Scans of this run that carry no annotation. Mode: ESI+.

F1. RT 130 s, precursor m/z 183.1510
[85.067,40]
[97.969,122]
[113.965,282]
[115.981,87]
[131.976,277]
[141.959,188]
[156.139,1000]
[157.141,57]
[159.970,441]
[177.980,97]
[183.151,559]

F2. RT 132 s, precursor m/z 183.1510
[97.968,488]
[113.964,296]
[115.982,62]
[118.945,46]
[131.975,393]
[133.994,44]
[141.960,270]
[156.139,945]
[159.970,1000]
[177.982,244]
[183.150,291]

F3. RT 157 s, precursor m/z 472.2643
[80.055,147]
[87.044,41]
[89.060,957]
[90.064,44]
[102.069,122]
[124.083,133]
[133.087,464]
[144.079,57]
[146.095,61]
[155.101,62]
[166.090,68]
[177.113,288]
[188.107,97]
[210.119,45]
[469.253,112]
[469.753,71]
[470.249,64]
[472.258,1000]

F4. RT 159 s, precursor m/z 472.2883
[80.054,109]
[87.046,205]
[89.061,1000]
[102.067,180]
[103.041,84]
[124.082,124]
[131.070,121]
[133.086,723]
[146.093,145]
[155.102,157]
[164.105,123]
[168.108,98]
[175.100,76]
[177.114,182]
[195.108,92]
[235.093,89]
[351.017,70]
[470.229,71]

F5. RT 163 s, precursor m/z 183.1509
[97.968,399]
[113.964,443]
[115.980,246]
[125.964,67]
[131.972,86]
[132.959,96]
[141.958,262]
[142.048,122]
[143.975,78]
[156.137,1000]
[156.961,49]
[159.970,433]
[160.969,88]
[161.099,86]
[177.962,52]
[183.150,352]

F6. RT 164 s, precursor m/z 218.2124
[87.066,28]
[88.077,66]
[102.093,113]
[103.096,63]
[106.087,142]
[114.985,55]
[115.979,32]
[131.037,48]
[133.064,15]
[147.081,45]
[150.987,46]
[156.173,32]
[176.095,51]
[198.194,72]
[199.192,92]
[200.160,41]
[201.115,41]
[218.213,1000]

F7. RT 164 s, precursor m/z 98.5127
[77.997,126]
[86.007,112]
[87.004,165]
[96.010,1000]

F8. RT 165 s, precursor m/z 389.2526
[387.198,746]
[387.236,153]
[389.251,1000]

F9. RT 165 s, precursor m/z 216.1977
[86.062,86]
[100.073,153]
[104.075,83]
[113.057,70]
[148.986,73]
[155.979,78]
[173.986,62]
[188.108,81]
[188.167,81]
[197.158,42]
[198.188,1000]
[199.892,88]
[205.020,60]
[216.197,605]

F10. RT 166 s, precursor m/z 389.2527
[89.060,86]
[109.103,31]
[119.089,31]
[121.100,34]
[133.070,39]
[135.121,39]
[147.072,38]
[149.024,78]
[162.914,36]
[168.106,29]
[189.041,35]
[197.060,35]
[269.117,29]
[283.247,34]
[374.044,33]
[387.151,135]
[387.200,436]
[389.250,1000]

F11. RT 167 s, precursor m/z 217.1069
[93.072,220]
[143.085,106]
[156.176,69]
[188.920,83]
[192.960,86]
[198.189,191]
[199.189,114]
[217.106,1000]

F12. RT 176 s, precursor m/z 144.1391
[84.959,59]
[88.077,99]
[121.969,106]
[134.980,56]
[144.138,1000]

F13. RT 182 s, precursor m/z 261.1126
[88.077,87]
[133.068,18]
[159.080,19]
[163.114,23]
[171.080,24]
[183.138,26]
[212.978,20]
[214.220,183]
[215.897,18]
[231.128,24]
[238.021,22]
[242.169,30]
[242.213,51]
[258.325,9]
[259.117,58]
[259.242,31]
[261.113,1000]

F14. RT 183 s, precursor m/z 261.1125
[88.079,85]
[108.072,69]
[120.072,161]
[200.201,148]
[201.100,59]
[214.217,229]
[261.115,1000]

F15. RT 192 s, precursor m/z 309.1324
[81.069,117]
[97.101,117]
[111.083,158]
[125.097,127]
[135.079,117]
[137.024,131]
[159.062,127]
[162.013,124]
[165.877,148]
[167.108,210]
[184.130,172]
[197.085,113]
[207.054,134]
[214.075,134]
[226.170,113]
[245.085,127]
[249.114,175]
[309.133,1000]

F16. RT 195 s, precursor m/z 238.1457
[109.068,34]
[119.085,32]
[121.089,29]
[136.114,201]
[148.078,110]
[149.085,54]
[162.095,44]
[178.125,664]
[179.128,116]
[238.144,1000]

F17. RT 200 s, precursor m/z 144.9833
[121.968,1000]
[122.016,70]
[131.964,97]
[137.087,86]
[144.981,140]

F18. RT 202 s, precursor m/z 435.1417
[179.989,89]
[187.027,58]
[199.021,90]
[277.005,55]
[347.040,69]
[351.061,55]
[367.067,48]
[369.086,94]
[391.144,151]
[407.114,101]
[409.157,121]
[412.124,450]
[413.131,105]
[428.130,48]
[430.136,1000]
[431.133,137]
[432.134,116]
[435.141,93]

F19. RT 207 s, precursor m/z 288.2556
[76.041,36]
[83.090,41]
[85.064,60]
[88.077,90]
[89.085,49]
[98.977,40]
[102.091,38]
[107.083,49]
[109.100,33]
[113.063,42]
[139.062,41]
[202.106,31]
[227.131,34]
[230.184,36]
[242.251,233]
[269.186,41]
[271.206,44]
[288.255,1000]

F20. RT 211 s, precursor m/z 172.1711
[81.070,72]
[83.046,37]
[96.935,75]
[97.067,90]
[99.001,86]
[102.086,99]
[127.967,70]
[130.121,103]
[172.173,1000]

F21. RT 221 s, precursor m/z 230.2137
[184.211,37]
[202.219,297]
[203.223,46]
[212.204,139]
[230.213,1000]

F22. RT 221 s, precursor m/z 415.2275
[91.057,42]
[105.071,41]
[107.086,47]
[119.086,1000]
[120.090,84]
[133.103,73]
[135.081,114]
[175.150,418]

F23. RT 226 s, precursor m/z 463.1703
[129.070,98]
[178.982,116]
[181.001,176]
[213.041,141]
[216.990,106]
[220.987,98]
[221.184,124]
[226.942,104]
[397.120,146]
[419.175,103]
[427.670,106]
[435.153,828]
[436.151,189]
[437.186,151]
[440.159,501]
[458.164,1000]
[459.176,129]
[460.167,265]

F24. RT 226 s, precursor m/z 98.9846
[87.005,108]
[87.046,97]
[96.009,681]
[98.985,1000]

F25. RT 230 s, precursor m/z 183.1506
[85.064,119]
[95.976,123]
[97.969,105]
[105.034,606]
[113.963,520]
[115.978,72]
[141.948,137]
[144.987,137]
[155.982,209]
[156.141,1000]
[157.141,69]
[159.968,87]
[177.982,224]

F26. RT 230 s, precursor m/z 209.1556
[135.079,61]
[137.059,52]
[139.088,32]
[147.065,35]
[163.150,32]
[179.112,102]
[194.131,157]
[195.148,62]
[209.154,1000]

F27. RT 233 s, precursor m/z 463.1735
[150.983,124]
[192.996,133]
[277.005,92]
[395.102,221]
[399.132,122]
[401.164,107]
[417.145,375]
[433.154,186]
[433.200,219]
[434.156,142]
[435.151,1000]
[436.154,227]
[440.157,143]
[442.163,94]
[451.210,91]
[452.218,104]
[458.171,353]
[460.170,194]

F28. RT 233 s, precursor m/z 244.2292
[79.058,1000]
[117.043,533]
[117.070,778]
[123.118,733]
[125.024,355]
[145.991,667]
[163.150,1000]
[184.169,378]
[193.024,645]
[199.005,244]
[201.162,467]
[226.179,822]
[226.221,533]
[227.215,600]
[228.214,733]

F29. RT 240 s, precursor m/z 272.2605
[95.085,104]
[100.075,81]
[118.089,48]
[151.151,99]
[254.247,1000]
[255.248,103]
[272.261,521]

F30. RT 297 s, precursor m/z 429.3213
[87.046,9]
[89.060,46]
[111.070,5]
[118.080,5]
[133.087,34]
[134.084,5]
[177.112,20]
[188.103,7]
[195.094,6]
[208.766,5]
[231.212,5]
[233.074,6]
[354.263,5]
[402.200,5]
[427.304,7]
[429.321,1000]

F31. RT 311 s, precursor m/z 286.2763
[95.084,88]
[121.973,131]
[123.119,134]
[147.115,68]
[161.133,90]
[163.138,107]
[210.060,105]
[230.137,141]
[236.920,41]
[258.278,312]
[268.265,250]
[286.276,1000]

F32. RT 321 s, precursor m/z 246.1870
[120.084,30]
[133.108,26]
[145.090,29]
[159.062,23]
[179.076,25]
[189.117,27]
[193.993,20]
[200.106,61]
[201.109,33]
[214.127,84]
[215.128,44]
[216.138,98]
[216.237,33]
[230.154,365]
[231.162,123]
[244.086,25]
[246.188,1000]

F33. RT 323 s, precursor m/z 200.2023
[111.114,103]
[123.119,100]
[132.959,89]
[176.974,77]
[182.947,97]
[200.203,1000]

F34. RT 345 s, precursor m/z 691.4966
[89.060,11]
[133.085,6]
[184.073,8]
[283.264,119]
[688.541,5]
[689.447,30]
[691.497,1000]

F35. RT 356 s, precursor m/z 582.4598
[283.265,1000]
[284.268,176]
[565.431,60]

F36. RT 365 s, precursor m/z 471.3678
[469.315,248]
[471.367,1000]

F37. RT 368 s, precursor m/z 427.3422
[83.087,5]
[109.102,6]
[130.080,5]
[147.120,6]
[176.146,5]
[191.103,6]
[195.027,8]
[242.152,5]
[425.290,125]
[427.341,1000]

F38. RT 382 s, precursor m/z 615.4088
[82.076,25]
[95.085,22]
[105.075,31]
[111.120,26]
[117.089,27]
[119.089,24]
[149.133,21]
[211.099,40]
[283.273,38]
[284.271,24]
[315.305,52]
[349.200,25]
[359.360,23]
[373.350,33]
[439.343,26]
[476.223,28]
[569.408,33]
[615.407,1000]

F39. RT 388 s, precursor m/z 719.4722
[311.294,90]
[659.471,43]
[717.477,726]
[719.471,1000]

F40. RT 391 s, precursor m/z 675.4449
[311.298,20]
[363.165,20]
[673.449,467]
[675.443,1000]

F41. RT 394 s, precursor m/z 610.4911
[133.087,41]
[311.296,1000]
[312.300,185]
[593.462,60]

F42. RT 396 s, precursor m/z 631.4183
[311.293,47]
[629.421,547]
[631.418,1000]

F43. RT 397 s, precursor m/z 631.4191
[129.064,31]
[190.165,25]
[311.294,33]
[313.104,25]
[319.138,38]
[373.275,27]
[629.422,604]
[629.485,36]
[631.419,1000]

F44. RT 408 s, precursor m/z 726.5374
[311.297,1000]
[312.302,223]
[723.466,41]
[726.537,312]

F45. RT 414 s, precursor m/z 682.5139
[87.045,49]
[311.296,1000]
[312.300,194]
[682.514,233]

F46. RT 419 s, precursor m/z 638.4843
[311.296,1000]
[312.299,213]
[357.280,51]
[638.484,139]

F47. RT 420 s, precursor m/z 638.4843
[311.296,1000]
[312.299,249]
[357.277,42]
[638.487,235]

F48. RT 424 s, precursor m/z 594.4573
[311.296,1000]
[312.299,171]
[594.459,124]

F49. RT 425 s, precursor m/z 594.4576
[311.297,1000]
[312.300,166]
[594.464,102]

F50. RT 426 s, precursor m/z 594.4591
[87.044,44]
[311.295,1000]
[312.298,145]
[594.460,120]

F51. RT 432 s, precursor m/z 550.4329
[311.296,1000]
[312.300,129]

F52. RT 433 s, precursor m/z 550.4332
[311.296,1000]
[312.300,256]

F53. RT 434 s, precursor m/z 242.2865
[85.103,90]
[205.191,50]
[236.883,84]
[242.285,1000]

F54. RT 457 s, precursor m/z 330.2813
[131.089,14]
[146.104,11]
[147.109,10]
[174.089,11]
[187.109,11]
[188.160,14]
[227.125,10]
[230.156,17]
[258.187,22]
[298.221,45]
[299.232,23]
[300.230,37]
[314.250,259]
[315.257,77]
[324.869,13]
[330.281,1000]

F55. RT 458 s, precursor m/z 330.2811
[137.134,35]
[146.101,31]
[158.098,27]
[160.071,29]
[188.156,27]
[201.131,30]
[215.107,29]
[216.183,28]
[244.168,46]
[258.191,29]
[298.215,71]
[299.216,63]
[300.229,62]
[304.294,38]
[314.248,187]
[315.252,37]
[328.310,40]
[330.280,1000]

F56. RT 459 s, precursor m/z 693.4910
[95.084,40]
[117.093,65]
[147.119,35]
[169.128,60]
[175.134,31]
[176.138,31]
[184.056,30]
[193.124,33]
[217.145,33]
[227.209,43]
[276.126,33]
[311.292,54]
[362.828,42]
[549.496,50]
[690.359,34]
[691.468,46]
[691.542,33]
[693.494,1000]

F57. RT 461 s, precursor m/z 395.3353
[83.084,64]
[93.072,59]
[95.087,127]
[105.067,52]
[109.103,157]
[121.104,62]
[123.119,85]
[133.069,106]
[134.110,69]
[135.118,64]
[137.135,69]
[143.053,85]
[151.146,64]
[205.196,56]
[393.209,64]
[393.314,423]
[393.386,64]
[395.336,1000]

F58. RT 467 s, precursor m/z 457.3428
[90.054,56]
[117.000,87]
[119.005,61]
[142.124,51]
[174.046,46]
[175.055,58]
[190.090,49]
[191.092,49]
[225.140,74]
[241.110,73]
[259.209,54]
[265.178,89]
[273.262,63]
[289.156,243]
[410.352,66]
[442.933,53]
[455.347,51]
[457.345,1000]

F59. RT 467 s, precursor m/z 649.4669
[93.062,22]
[117.091,42]
[139.147,25]
[161.133,24]
[227.205,25]
[262.253,32]
[278.203,25]
[282.281,30]
[283.270,24]
[291.236,24]
[309.280,28]
[311.295,31]
[528.382,21]
[587.435,26]
[587.517,30]
[588.421,20]
[647.460,57]
[649.466,1000]

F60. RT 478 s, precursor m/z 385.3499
[81.067,132]
[85.099,95]
[97.103,81]
[99.118,106]
[117.069,121]
[120.053,139]
[133.090,139]
[135.115,139]
[142.081,179]
[171.119,135]
[185.127,135]
[186.141,110]
[213.071,121]
[241.195,150]
[309.254,179]
[366.326,117]
[383.337,700]
[385.352,1000]

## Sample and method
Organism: Homo sapiens
MS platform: maXis
Material: feces (swab extract)
Extract: 90% ethanol
Title: AMG 500 09202016
